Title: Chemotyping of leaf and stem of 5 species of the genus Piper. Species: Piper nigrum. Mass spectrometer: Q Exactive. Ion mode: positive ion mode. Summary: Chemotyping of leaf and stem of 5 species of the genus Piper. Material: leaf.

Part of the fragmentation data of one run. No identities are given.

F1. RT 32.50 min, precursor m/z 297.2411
mz	Intensity
59.9910	26
72.0814	27
88.0222	201
100.0761	23
116.0532	1000
148.0251	227
232.9283	78
250.9389	41
297.2404	193

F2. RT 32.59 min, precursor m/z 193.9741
mz	Intensity
58.0660	307
59.0499	363
108.9616	513
130.0171	910
135.0444	1000
141.9707	333
148.0280	138
152.9474	444
170.9588	526
170.9734	630

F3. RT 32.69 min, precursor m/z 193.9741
mz	Intensity
58.0659	295
59.0499	414
108.9613	625
130.0171	948
135.0443	1000
141.9706	321
148.0278	259
152.9489	358
170.9591	502
170.9733	556

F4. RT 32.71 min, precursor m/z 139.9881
mz	Intensity
74.0972	538
81.0340	51
94.0658	47
98.9618	63
98.9847	84
116.9723	1000
122.0436	240
133.9514	59
133.9610	69
133.9711	48

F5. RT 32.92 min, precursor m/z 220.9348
mz	Intensity
59.0499	86
80.9483	99
87.0444	162
90.9772	1000
101.0600	32
133.9686	24
151.1111	20
197.9998	24

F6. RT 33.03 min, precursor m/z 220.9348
mz	Intensity
59.0499	95
80.9485	93
87.0448	128
90.9772	1000
101.0601	34

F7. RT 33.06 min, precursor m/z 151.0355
mz	Intensity
82.0142	82
86.9936	54
89.0603	951
100.0248	334
105.0038	171
110.0088	157
118.0352	139
128.0194	1000
146.0300	138
151.0347	82

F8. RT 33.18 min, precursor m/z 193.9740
mz	Intensity
58.0659	409
59.0500	586
60.0532	250
108.9617	412
130.0171	1000
135.0444	967
141.9702	307
152.9485	437
170.9589	541
170.9735	628

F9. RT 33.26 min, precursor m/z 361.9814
mz	Intensity
59.9910	26
72.0814	39
88.0221	152
89.0256	37
116.0532	644
117.0569	311
118.0488	51
231.9709	121
232.9735	109
361.9799	1000

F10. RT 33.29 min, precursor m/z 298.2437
mz	Intensity
59.9910	12
87.0445	11
88.0222	110
89.0256	42
116.0533	373
117.0570	235
148.0250	71
149.0284	64
232.9286	13
298.2436	1000

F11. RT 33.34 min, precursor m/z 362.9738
mz	Intensity
59.9910	21
72.0815	55
88.0221	157
90.0179	59
116.0532	672
117.0569	28
118.0489	260
231.9708	142
233.9667	122
362.9739	1000

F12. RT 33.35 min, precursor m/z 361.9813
mz	Intensity
59.9910	28
72.0815	37
88.0221	175
89.0256	40
116.0532	653
117.0569	302
118.0490	51
231.9708	123
232.9734	104
361.9801	1000
